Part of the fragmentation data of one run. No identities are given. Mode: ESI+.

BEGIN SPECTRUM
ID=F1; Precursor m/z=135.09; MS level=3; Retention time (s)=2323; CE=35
|MZ|Intensity|
|:-:|:-:|
|119.1086|12|
|106.9438|100|
|92.9350|30|
|78.9169|4|
END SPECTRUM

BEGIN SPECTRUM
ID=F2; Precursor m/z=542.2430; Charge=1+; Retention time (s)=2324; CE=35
|MZ|Intensity|
|:-:|:-:|
|533.0223|4|
|525.4279|2|
|524.5190|19|
|523.5564|3|
|507.1006|100|
|506.2854|23|
|500.8705|2|
|489.0509|83|
|488.4133|12|
|471.1598|6|
|453.1227|5|
|429.2645|4|
|410.0746|2|
|387.1052|4|
|381.3104|2|
|380.1702|2|
END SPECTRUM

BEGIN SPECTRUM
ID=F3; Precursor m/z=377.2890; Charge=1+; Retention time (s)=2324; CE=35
|MZ|Intensity|
|:-:|:-:|
|367.9475|43|
|360.3442|17|
|359.2184|100|
|347.3077|15|
|340.8469|22|
|327.2702|31|
|317.1610|32|
|315.2892|23|
|313.9595|22|
|288.3140|31|
|287.1532|37|
|283.7639|42|
|283.0988|86|
|275.0762|22|
|257.0830|37|
|250.1968|24|
|243.0921|20|
|224.9023|38|
|222.9909|28|
|215.1898|18|
|207.1495|21|
|198.1078|21|
END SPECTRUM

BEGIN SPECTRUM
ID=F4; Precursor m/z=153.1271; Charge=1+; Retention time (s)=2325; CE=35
|MZ|Intensity|
|:-:|:-:|
|135.0005|100|
|109.0121|3|
|107.0687|9|
|95.0369|5|
|93.0235|16|
|81.0184|3|
END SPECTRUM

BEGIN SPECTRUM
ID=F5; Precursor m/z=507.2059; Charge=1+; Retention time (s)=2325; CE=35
|MZ|Intensity|
|:-:|:-:|
|498.5534|2|
|489.2014|100|
|488.5302|46|
|479.4404|2|
|471.3848|20|
|453.2961|5|
|433.6651|2|
|429.3063|2|
|423.3199|5|
|422.3758|8|
|412.4051|8|
|402.3952|6|
|385.3627|2|
|345.2668|6|
|344.6591|7|
|327.2485|14|
|324.6526|5|
|309.1814|19|
END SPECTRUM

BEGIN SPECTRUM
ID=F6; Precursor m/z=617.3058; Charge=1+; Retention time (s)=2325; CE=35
|MZ|Intensity|
|:-:|:-:|
|607.8312|13|
|601.5717|6|
|599.3486|100|
|598.5128|42|
|589.4937|8|
|581.3434|13|
|571.3506|6|
|563.4730|19|
|559.7054|9|
|550.2784|15|
|544.3160|8|
|533.3895|23|
|527.4609|7|
|497.2211|10|
|487.2914|13|
|455.4033|7|
|411.2109|15|
|383.2809|8|
|356.9725|8|
|231.0831|76|
|214.0772|14|
|195.8459|6|
END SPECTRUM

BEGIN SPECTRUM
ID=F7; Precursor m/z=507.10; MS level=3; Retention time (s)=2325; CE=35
|MZ|Intensity|
|:-:|:-:|
|488.8627|45|
|471.4337|70|
|470.0610|14|
|404.7684|30|
|362.1932|100|
END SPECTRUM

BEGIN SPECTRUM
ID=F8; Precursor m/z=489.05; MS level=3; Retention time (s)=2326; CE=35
|MZ|Intensity|
|:-:|:-:|
|471.3871|64|
|453.0698|65|
|398.9730|21|
|345.4904|39|
|327.0171|17|
|309.2550|100|
|290.9247|30|
|200.8770|8|
|182.8060|37|
END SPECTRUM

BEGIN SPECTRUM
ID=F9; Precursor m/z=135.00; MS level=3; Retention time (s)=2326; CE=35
|MZ|Intensity|
|:-:|:-:|
|119.0723|11|
|106.9698|100|
|92.9915|37|
END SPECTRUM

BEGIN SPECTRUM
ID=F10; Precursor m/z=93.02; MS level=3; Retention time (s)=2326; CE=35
|MZ|Intensity|
|:-:|:-:|
|77.0215|100|
END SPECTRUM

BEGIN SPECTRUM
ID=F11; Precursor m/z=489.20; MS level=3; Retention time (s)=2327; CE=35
|MZ|Intensity|
|:-:|:-:|
|480.6075|3|
|471.2334|42|
|453.1698|25|
|447.5124|8|
|435.6478|3|
|434.8834|6|
|423.5564|4|
|355.3305|3|
|344.5553|19|
|327.1697|84|
|313.4885|7|
|309.2197|100|
|308.4012|8|
|291.1479|16|
|262.9735|10|
|244.9301|5|
|226.6882|2|
|217.5064|2|
|188.9778|6|
|182.9295|12|
|165.0193|2|
END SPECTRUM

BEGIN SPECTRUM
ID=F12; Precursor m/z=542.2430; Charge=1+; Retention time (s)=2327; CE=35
|MZ|Intensity|
|:-:|:-:|
|524.2150|9|
|507.2171|85|
|506.6103|43|
|505.2623|2|
|489.1025|100|
|470.9912|14|
|458.3304|3|
|452.9475|10|
|435.1774|5|
END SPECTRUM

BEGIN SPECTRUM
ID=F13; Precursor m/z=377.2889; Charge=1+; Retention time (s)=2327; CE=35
|MZ|Intensity|
|:-:|:-:|
|367.7075|48|
|359.2163|91|
|349.2235|14|
|347.1340|21|
|342.2072|16|
|341.2612|29|
|334.2291|14|
|331.0474|20|
|297.0423|18|
|289.0693|14|
|287.1916|21|
|283.2664|100|
|275.0287|29|
|260.2938|15|
|257.0851|31|
|241.7647|19|
|224.9925|38|
|215.1559|20|
|200.8116|14|
|198.1001|21|
|186.2384|14|
|152.9734|17|
END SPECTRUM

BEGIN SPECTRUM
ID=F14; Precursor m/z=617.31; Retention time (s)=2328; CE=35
|MZ|Intensity|
|:-:|:-:|
|608.2505|9|
|599.3509|28|
|598.2111|32|
|581.3239|20|
|578.2641|6|
|571.3568|4|
|562.5317|13|
|558.6934|3|
|532.3925|7|
|508.0379|5|
|502.4088|8|
|497.3636|5|
|490.8453|4|
|459.6962|5|
|455.4233|8|
|438.0052|5|
|428.8781|6|
|390.3046|4|
|377.3250|4|
|368.8615|9|
|231.0383|100|
|213.9983|7|
END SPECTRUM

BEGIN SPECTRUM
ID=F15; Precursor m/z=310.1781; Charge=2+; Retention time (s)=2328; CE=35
|MZ|Intensity|
|:-:|:-:|
|431.2787|100|
|430.3420|7|
|429.2535|4|
|413.2470|15|
|412.6123|3|
|301.0217|53|
|292.1354|12|
|215.8374|4|
|206.8558|6|
|198.0541|12|
|170.8771|4|
|152.9580|35|
|135.1740|4|
END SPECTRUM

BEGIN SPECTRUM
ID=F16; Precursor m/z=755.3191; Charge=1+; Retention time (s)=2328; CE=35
|MZ|Intensity|
|:-:|:-:|
|743.3873|16|
|737.4512|15|
|736.6036|3|
|726.6449|2|
|721.8745|2|
|711.3806|5|
|671.2816|3|
|665.2292|2|
|639.6275|2|
|567.1996|6|
|549.2955|3|
|528.3651|3|
|518.1529|2|
|507.1824|5|
|488.9764|19|
|453.3312|6|
|435.0913|2|
|366.0997|2|
|345.0713|8|
|327.0870|6|
|231.0520|100|
|214.2698|5|
END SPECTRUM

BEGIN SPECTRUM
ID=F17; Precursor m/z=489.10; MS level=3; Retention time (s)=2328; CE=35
|MZ|Intensity|
|:-:|:-:|
|471.2892|100|
|453.2269|48|
|397.9209|9|
|345.1410|9|
|327.2335|61|
|309.3482|14|
|245.0756|6|
END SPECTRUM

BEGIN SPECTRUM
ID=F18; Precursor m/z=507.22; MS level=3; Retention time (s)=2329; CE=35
|MZ|Intensity|
|:-:|:-:|
|488.9283|100|
END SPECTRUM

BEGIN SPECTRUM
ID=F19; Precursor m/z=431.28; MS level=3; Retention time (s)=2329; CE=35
|MZ|Intensity|
|:-:|:-:|
|413.2223|100|
|411.1554|5|
|395.2087|82|
|377.1242|46|
|359.1068|3|
|330.8369|3|
|324.9759|3|
|307.0192|2|
|289.0428|5|
|260.9486|11|
|242.9828|23|
|225.0446|22|
END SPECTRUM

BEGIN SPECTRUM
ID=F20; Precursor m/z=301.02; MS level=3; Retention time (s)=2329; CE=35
|MZ|Intensity|
|:-:|:-:|
|292.1638|99|
|283.0551|31|
|274.2557|2|
|224.2117|3|
|218.6167|3|
|215.9081|36|
|206.8288|23|
|198.0280|100|
|189.6572|2|
|170.8613|6|
|153.0587|16|
END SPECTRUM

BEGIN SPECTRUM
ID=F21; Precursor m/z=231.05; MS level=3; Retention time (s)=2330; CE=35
|MZ|Intensity|
|:-:|:-:|
|214.1526|100|
|188.1783|22|
|187.1442|15|
|158.1144|36|
|130.2971|5|
END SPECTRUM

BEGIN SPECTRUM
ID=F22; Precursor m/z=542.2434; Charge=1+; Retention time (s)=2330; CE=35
|MZ|Intensity|
|:-:|:-:|
|524.9604|3|
|524.1531|6|
|506.9673|100|
|489.0500|71|
|488.3891|8|
|471.0380|9|
|469.0314|3|
|363.0523|3|
|345.1232|4|
END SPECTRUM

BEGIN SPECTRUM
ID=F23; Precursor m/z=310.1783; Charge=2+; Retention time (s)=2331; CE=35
|MZ|Intensity|
|:-:|:-:|
|432.2870|4|
|431.1565|100|
|413.3385|22|
|412.4486|3|
|301.8339|2|
|301.0140|49|
|292.0546|7|
|283.2683|2|
|215.8127|6|
|207.0056|4|
|198.0641|12|
|170.7554|4|
|153.0757|28|
|135.0237|6|
END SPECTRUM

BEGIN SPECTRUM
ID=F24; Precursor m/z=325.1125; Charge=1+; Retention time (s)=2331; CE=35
|MZ|Intensity|
|:-:|:-:|
|307.1165|51|
|288.9591|71|
|288.2552|8|
|284.0345|4|
|270.9909|20|
|269.2092|44|
|268.1186|100|
|258.9361|12|
|252.9500|6|
|246.9879|2|
|216.8013|2|
|212.0683|4|
|211.0874|3|
|191.1587|4|
|144.8258|5|
|126.9390|3|
END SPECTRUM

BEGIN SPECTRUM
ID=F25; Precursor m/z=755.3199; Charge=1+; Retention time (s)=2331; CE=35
|MZ|Intensity|
|:-:|:-:|
|737.9709|4|
|737.2250|66|
|732.8846|5|
|719.2153|9|
|683.9890|10|
|677.4592|3|
|665.3428|5|
|627.5127|6|
|594.2067|3|
|593.1130|9|
|566.2653|11|
|556.9272|4|
|523.0582|8|
|507.0129|12|
|489.1565|10|
|471.2000|5|
|435.4150|6|
|397.1640|3|
|309.0525|4|
|245.0528|2|
|231.2025|100|
|214.0789|12|
END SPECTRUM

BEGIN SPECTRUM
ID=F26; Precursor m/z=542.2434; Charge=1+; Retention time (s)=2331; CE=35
|MZ|Intensity|
|:-:|:-:|
|525.3405|27|
|507.8659|100|
|506.5252|6|
|490.8100|4|
|490.1538|51|
|489.2682|9|
|483.3892|2|
|471.7249|19|
|465.3931|8|
|444.2349|4|
|382.0826|3|
|373.3318|5|
|371.9706|2|
|355.1619|6|
|337.2651|8|
|314.3140|8|
|313.3688|6|
|260.1459|7|
END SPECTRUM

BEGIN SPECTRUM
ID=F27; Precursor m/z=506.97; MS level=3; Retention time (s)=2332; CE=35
|MZ|Intensity|
|:-:|:-:|
|489.8218|60|
|464.6190|59|
|381.8135|100|
END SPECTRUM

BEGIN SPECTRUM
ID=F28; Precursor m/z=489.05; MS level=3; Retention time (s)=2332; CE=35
|MZ|Intensity|
|:-:|:-:|
|471.1340|58|
|453.3133|23|
|423.1267|18|
|345.0860|30|
|327.0857|100|
|309.2552|15|
|302.1268|18|
|291.1616|17|
|253.1706|24|
|229.2255|40|
|182.9342|29|
|165.0075|21|
END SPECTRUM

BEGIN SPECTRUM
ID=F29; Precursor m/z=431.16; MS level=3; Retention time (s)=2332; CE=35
|MZ|Intensity|
|:-:|:-:|
|413.2213|100|
|411.1731|4|
|395.0901|65|
|377.2138|37|
|331.0240|3|
|325.0554|2|
|260.9853|6|
|242.8939|26|
|225.0811|25|
END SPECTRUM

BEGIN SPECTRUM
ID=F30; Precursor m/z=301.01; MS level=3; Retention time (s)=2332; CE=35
|MZ|Intensity|
|:-:|:-:|
|293.4980|4|
|292.0610|100|
|283.1060|9|
|215.8579|26|
|206.9787|51|
|198.1085|90|
|188.8882|5|
|170.7311|7|
|153.0427|15|
END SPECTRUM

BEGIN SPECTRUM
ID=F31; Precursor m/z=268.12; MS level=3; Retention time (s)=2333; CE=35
|MZ|Intensity|
|:-:|:-:|
|252.2233|8|
|212.0528|100|
END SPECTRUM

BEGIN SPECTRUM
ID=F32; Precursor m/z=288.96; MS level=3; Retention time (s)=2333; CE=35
|MZ|Intensity|
|:-:|:-:|
|271.1711|100|
|252.9011|49|
|198.8062|31|
|156.6479|6|
END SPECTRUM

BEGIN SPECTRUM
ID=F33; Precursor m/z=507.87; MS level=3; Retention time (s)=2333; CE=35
|MZ|Intensity|
|:-:|:-:|
|492.1797|100|
|490.0902|41|
|389.1121|54|
|265.3909|46|
END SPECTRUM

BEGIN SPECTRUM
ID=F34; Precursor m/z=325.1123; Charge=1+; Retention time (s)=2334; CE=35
|MZ|Intensity|
|:-:|:-:|
|307.2955|19|
|289.0263|53|
|270.9832|15|
|269.1575|32|
|268.1432|100|
|258.8388|7|
|252.9329|5|
|246.9358|3|
|240.7471|2|
|216.9007|2|
|212.1468|3|
|162.8712|7|
|145.0249|3|
END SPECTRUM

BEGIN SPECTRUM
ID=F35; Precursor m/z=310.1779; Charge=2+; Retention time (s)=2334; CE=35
|MZ|Intensity|
|:-:|:-:|
|432.3902|3|
|431.1897|100|
|430.2652|6|
|429.3504|2|
|413.2707|23|
|395.2773|2|
|301.0542|67|
|292.0926|9|
|215.9889|5|
|206.7498|8|
|197.9478|15|
|188.8164|2|
|170.8849|4|
|153.0611|38|
|135.0540|6|
END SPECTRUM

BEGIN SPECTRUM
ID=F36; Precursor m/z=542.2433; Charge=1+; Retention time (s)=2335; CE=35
|MZ|Intensity|
|:-:|:-:|
|533.8201|5|
|531.5012|4|
|526.1356|5|
|525.2304|42|
|524.1335|5|
|507.9074|100|
|504.2283|8|
|499.2599|10|
|490.2761|41|
|489.5482|14|
|471.7993|11|
|454.1971|19|
|449.3353|4|
|442.1503|10|
|434.7590|5|
|427.0635|10|
|412.8221|5|
|411.3801|4|
|399.0147|9|
|381.2961|19|
|363.3906|12|
|362.7538|6|
END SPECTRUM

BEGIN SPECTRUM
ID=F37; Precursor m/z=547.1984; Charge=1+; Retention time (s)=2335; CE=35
|MZ|Intensity|
|:-:|:-:|
|530.4676|5|
|529.2807|100|
|517.4346|2|
|511.3445|6|
|499.3722|3|
|488.3536|5|
|487.2728|39|
|469.1796|4|
|458.2950|4|
|457.2776|41|
|439.2215|4|
|427.3331|10|
|386.2416|7|
|385.2153|76|
|367.1107|4|
|325.2078|5|
|295.1050|3|
END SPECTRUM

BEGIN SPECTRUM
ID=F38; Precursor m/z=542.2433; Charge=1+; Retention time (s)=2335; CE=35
|MZ|Intensity|
|:-:|:-:|
|535.9197|15|
|535.2587|34|
|531.6607|11|
|526.2642|84|
|521.7515|6|
|514.2690|13|
|509.1700|100|
|508.4603|20|
|491.1080|84|
|490.3986|18|
|479.3193|6|
|463.5009|18|
|455.4160|13|
|454.5215|28|
|442.9452|11|
|431.5135|8|
|429.0889|17|
|424.2025|7|
|382.1620|22|
|364.3867|7|
|354.9167|10|
|336.2669|7|
END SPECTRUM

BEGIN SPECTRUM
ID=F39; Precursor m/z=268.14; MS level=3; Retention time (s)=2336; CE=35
|MZ|Intensity|
|:-:|:-:|
|252.1218|4|
|212.1036|100|
END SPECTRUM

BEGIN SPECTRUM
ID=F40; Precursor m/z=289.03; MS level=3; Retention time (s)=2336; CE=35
|MZ|Intensity|
|:-:|:-:|
|271.2737|100|
|253.0398|65|
|223.2896|20|
|210.8873|9|
|207.1346|15|
|199.0958|18|
|152.7678|24|
|145.0399|11|
|130.3244|20|
|126.9264|13|
END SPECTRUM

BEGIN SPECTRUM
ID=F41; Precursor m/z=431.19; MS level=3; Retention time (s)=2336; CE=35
|MZ|Intensity|
|:-:|:-:|
|413.2307|100|
|410.9451|4|
|395.1651|62|
|377.2636|61|
|359.3329|6|
|324.9941|3|
|319.2161|3|
|307.1699|4|
|295.1534|3|
|260.8175|4|
|242.9568|28|
|241.0114|2|
|225.0976|32|
|207.0741|2|
END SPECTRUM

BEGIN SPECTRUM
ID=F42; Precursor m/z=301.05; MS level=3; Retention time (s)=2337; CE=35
|MZ|Intensity|
|:-:|:-:|
|293.5091|5|
|292.1120|100|
|283.3104|10|
|236.4902|6|
|215.8412|18|
|206.9419|37|
|198.0832|81|
|189.0444|8|
|170.8875|5|
|152.9834|22|
END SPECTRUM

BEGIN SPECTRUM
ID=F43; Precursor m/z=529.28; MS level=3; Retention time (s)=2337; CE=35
|MZ|Intensity|
|:-:|:-:|
|512.2471|7|
|511.2746|100|
|500.3257|5|
|499.2839|40|
|493.2289|3|
|481.3717|7|
|469.2902|37|
|463.1182|4|
|440.0795|4|
|439.1613|66|
|409.2383|8|
|386.2299|3|
|385.3326|83|
|367.2884|55|
|325.2312|5|
|295.1319|6|
|265.0847|4|
|234.2821|2|
END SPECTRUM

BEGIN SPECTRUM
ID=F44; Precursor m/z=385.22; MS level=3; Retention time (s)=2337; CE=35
|MZ|Intensity|
|:-:|:-:|
|367.2453|45|
|355.4337|16|
|337.4427|2|
|326.2604|9|
|325.2156|100|
|296.1671|3|
|295.2292|62|
|290.9376|3|
|265.1744|15|
|223.1064|40|
|185.0876|8|
END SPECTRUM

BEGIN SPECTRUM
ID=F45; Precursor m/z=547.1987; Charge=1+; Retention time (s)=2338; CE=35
|MZ|Intensity|
|:-:|:-:|
|530.2924|8|
|529.2820|100|
|511.2809|7|
|499.3286|2|
|488.4246|5|
|487.2943|40|
|469.2974|2|
|458.2526|6|
|457.2611|49|
|439.2742|4|
|427.3856|12|
|386.3327|7|
|385.2542|91|
|367.2637|5|
|325.3955|3|
|295.2103|3|
END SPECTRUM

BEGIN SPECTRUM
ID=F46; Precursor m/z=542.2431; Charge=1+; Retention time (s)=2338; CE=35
|MZ|Intensity|
|:-:|:-:|
|535.8754|23|
|526.3895|18|
|525.2261|5|
|509.2562|51|
|500.3917|5|
|497.7389|9|
|491.2219|100|
|473.1015|10|
|454.9510|6|
|442.7737|6|
|428.4154|7|
|410.0438|3|
|400.7431|14|
|397.3908|6|
|364.0446|8|
|353.2029|5|
|346.9024|11|
|327.0132|5|
|315.8846|7|
|297.3324|6|
|280.7579|5|
|257.0706|6|
END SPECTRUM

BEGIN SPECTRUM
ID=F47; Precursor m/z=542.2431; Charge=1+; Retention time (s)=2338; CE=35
|MZ|Intensity|
|:-:|:-:|
|533.9128|20|
|526.4886|10|
|525.2315|100|
|507.9933|92|
|507.0909|24|
|499.2906|8|
|497.4227|8|
|490.0258|63|
|489.0300|4|
|471.8236|6|
|454.3705|7|
|437.1891|7|
|428.1967|16|
|427.2044|62|
|415.5109|4|
|400.3792|15|
|399.3855|33|
|390.3583|12|
|382.0833|7|
|381.1918|9|
|341.3732|4|
|314.9839|7|
END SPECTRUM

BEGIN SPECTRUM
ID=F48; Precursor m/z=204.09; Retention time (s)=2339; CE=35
|MZ|Intensity|
|:-:|:-:|
|194.9927|5|
|187.0363|2|
|185.9786|38|
|167.9260|100|
|156.0147|21|
|149.9545|9|
|144.8634|2|
|143.9569|10|
|137.9805|35|
|125.9732|24|
|113.9841|59|
|96.9464|2|
|95.9275|18|
END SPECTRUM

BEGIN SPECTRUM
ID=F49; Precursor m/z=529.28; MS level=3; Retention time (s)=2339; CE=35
|MZ|Intensity|
|:-:|:-:|
|512.2361|3|
|511.3543|85|
|500.2955|8|
|499.3358|42|
|493.5602|2|
|481.4350|2|
|470.2833|4|
|469.2681|51|
|440.4152|13|
|439.3392|61|
|427.4308|5|
|410.2327|2|
|409.1883|9|
|386.3691|6|
|385.3208|100|
|367.2815|34|
|325.3289|3|
END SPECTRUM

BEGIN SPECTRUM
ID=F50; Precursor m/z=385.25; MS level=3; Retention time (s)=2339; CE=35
|MZ|Intensity|
|:-:|:-:|
|367.2058|42|
|349.1016|3|
|326.1666|11|
|325.2520|100|
|295.2387|50|
|265.0893|9|
|223.1249|28|
END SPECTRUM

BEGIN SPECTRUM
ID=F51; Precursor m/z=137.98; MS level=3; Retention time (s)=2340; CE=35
|MZ|Intensity|
|:-:|:-:|
|110.9366|9|
|109.9287|100|
|82.9090|3|
|68.9133|3|
END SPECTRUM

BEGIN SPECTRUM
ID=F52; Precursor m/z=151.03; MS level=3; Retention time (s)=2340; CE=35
|MZ|Intensity|
|:-:|:-:|
|119.9803|90|
|76.8666|100|
END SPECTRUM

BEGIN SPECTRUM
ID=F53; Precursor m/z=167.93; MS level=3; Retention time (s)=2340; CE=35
|MZ|Intensity|
|:-:|:-:|
|149.9369|65|
|140.0833|5|
|137.8654|35|
|127.0306|5|
|126.0645|67|
|124.1027|3|
|121.9442|19|
|110.0267|100|
|107.7842|2|
|98.1017|4|
|94.0051|2|
END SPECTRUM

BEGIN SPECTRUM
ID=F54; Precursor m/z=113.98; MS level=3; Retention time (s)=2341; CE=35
|MZ|Intensity|
|:-:|:-:|
|95.8497|100|
END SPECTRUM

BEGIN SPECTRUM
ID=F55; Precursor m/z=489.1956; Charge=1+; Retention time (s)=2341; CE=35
|MZ|Intensity|
|:-:|:-:|
|480.0776|2|
|472.2103|4|
|471.0435|100|
|453.1674|37|
|452.4186|2|
|443.4778|2|
|442.8470|2|
|435.3683|19|
|423.3940|3|
|417.0302|3|
|396.2680|5|
|345.0634|54|
|327.1803|71|
|309.1357|71|
|290.9594|50|
|278.1078|3|
|263.1973|3|
|245.1977|8|
|200.8799|11|
|183.0364|16|
|164.9722|5|
END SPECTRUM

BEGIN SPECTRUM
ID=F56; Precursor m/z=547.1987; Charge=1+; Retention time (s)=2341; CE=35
|MZ|Intensity|
|:-:|:-:|
|530.2256|6|
|529.2389|100|
|517.4614|2|
|511.2265|11|
|488.3675|6|
|487.3604|33|
|469.0609|3|
|458.1725|6|
|457.2742|50|
|456.3494|3|
|453.2417|2|
|439.3183|10|
|427.3055|10|
|386.2147|6|
|385.2300|79|
|367.4105|8|
END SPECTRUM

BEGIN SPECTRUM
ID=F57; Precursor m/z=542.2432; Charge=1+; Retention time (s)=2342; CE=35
|MZ|Intensity|
|:-:|:-:|
|535.4511|58|
|530.2195|5|
|526.3875|62|
|525.5349|8|
|516.2118|4|
|514.8745|7|
|509.1791|69|
|508.5649|19|
|491.0820|100|
|490.1966|9|
|473.1342|7|
|455.1561|15|
|444.8769|5|
|442.9048|7|
|428.2621|18|
|424.4911|6|
|410.0969|8|
|401.4012|13|
|371.0532|6|
|342.4052|5|
|311.2582|7|
|282.2075|18|
END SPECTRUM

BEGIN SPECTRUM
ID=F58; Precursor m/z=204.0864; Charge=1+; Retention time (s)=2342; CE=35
|MZ|Intensity|
|:-:|:-:|
|195.0629|5|
|186.0671|37|
|167.9400|100|
|162.0158|3|
|156.0800|19|
|149.9585|10|
|145.0260|5|
|144.0138|15|
|137.9781|32|
|126.0102|25|
|113.9929|64|
|95.9063|15|
|83.9396|2|
END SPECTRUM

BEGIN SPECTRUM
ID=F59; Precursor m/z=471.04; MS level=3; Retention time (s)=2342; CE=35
|MZ|Intensity|
|:-:|:-:|
|453.2963|100|
|452.1882|9|
|442.4153|5|
|435.0308|10|
|434.2937|4|
|416.8687|4|
|381.4513|4|
|351.1756|4|
|345.2992|9|
|340.3903|4|
|327.1954|44|
|309.1607|26|
|299.2749|3|
|283.1476|6|
|235.7205|4|
|235.0002|7|
|223.0200|5|
|206.9330|5|
|183.0865|12|
|165.0992|6|
|155.2653|8|
|136.9893|4|
END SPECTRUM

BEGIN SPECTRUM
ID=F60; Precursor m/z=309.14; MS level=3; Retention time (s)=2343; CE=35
|MZ|Intensity|
|:-:|:-:|
|291.3541|100|
|290.7107|62|
|280.9798|20|
|245.2628|42|
|228.4463|23|
|221.1574|28|
|217.1954|29|
|214.9990|31|
|211.2035|57|
|208.1433|7|
|206.8910|26|
|199.9348|32|
|190.1096|12|
|182.8886|44|
|171.1157|9|
|169.1855|18|
|164.9950|21|
|161.0546|20|
|136.9981|68|
|133.0331|10|
|122.8880|22|
|106.1989|18|
END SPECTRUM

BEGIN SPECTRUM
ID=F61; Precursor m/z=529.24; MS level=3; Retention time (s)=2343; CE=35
|MZ|Intensity|
|:-:|:-:|
|511.3840|77|
|510.7802|8|
|501.2025|2|
|499.3926|20|
|493.3119|3|
|485.4908|3|
|481.3635|3|
|469.2721|40|
|451.6412|3|
|439.2437|39|
|421.3662|4|
|409.3455|6|
|385.3087|100|
|376.9761|4|
|367.3345|33|
|325.2455|6|
|295.0110|3|
|266.5418|3|
|265.2281|2|
END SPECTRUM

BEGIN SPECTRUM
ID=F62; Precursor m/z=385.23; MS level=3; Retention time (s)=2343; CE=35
|MZ|Intensity|
|:-:|:-:|
|367.2755|21|
|325.2401|100|
|296.1101|2|
|295.2244|50|
|265.2027|6|
|223.0774|26|
END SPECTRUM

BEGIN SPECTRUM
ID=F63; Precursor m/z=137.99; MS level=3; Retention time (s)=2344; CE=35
|MZ|Intensity|
|:-:|:-:|
|111.2547|5|
|109.9215|100|
|82.8215|7|
END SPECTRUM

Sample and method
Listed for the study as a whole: food metagenome, blank sample
Mass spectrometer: LTQ-FT (Thermo Fisher Scientific)
Sample: food: Honey; organism: food metagenome
Dataset: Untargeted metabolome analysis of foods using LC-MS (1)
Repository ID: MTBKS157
